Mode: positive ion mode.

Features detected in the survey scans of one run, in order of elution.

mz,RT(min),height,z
331.556,4.17,1.7e1,-
117.933,4.17,6.1e0,-
114.972,4.19,8.1e0,-
579.186,4.19,7.1e0,-
181.051,4.19,2.9e1,-
581.154,4.19,1.6e1,-
612.166,4.20,1.7e1,-
757.226,4.23,2.6e1,-
172.000,4.23,1.0e1,-
348.069,4.23,6.8e0,-
612.176,4.24,1.3e1,-
186.956,4.24,2.9e1,-
169.047,4.24,9.1e0,-
154.998,4.24,8.3e0,-
529.045,4.27,3.0e1,-
531.037,4.27,1.4e1,-
1247.234,4.27,1.2e1,-
618.160,4.28,2.2e1,-
653.082,4.28,1.8e1,-
945.168,4.28,1.8e1,-
946.658,4.28,1.4e1,-
1241.253,4.28,1.2e1,-
1836.388,4.29,2.0e1,-
100.506,4.29,6.1e0,-
491.059,4.29,3.0e0,-
694.078,4.30,1.7e1,-
611.168,4.32,2.9e1,-
593.145,4.32,1.9e1,-
613.170,4.32,4.1e0,-
112.021,4.33,1.5e1,-
158.004,4.34,1.7e1,-
741.206,4.35,2.3e1,-
156.974,4.35,1.0e1,-
100.509,4.35,1.1e1,-
114.970,4.35,8.9e0,-
143.964,4.35,8.1e0,-
115.959,4.35,6.1e0,-
111.988,4.36,1.9e1,-
110.020,4.36,1.4e1,-
449.101,4.36,1.2e1,-
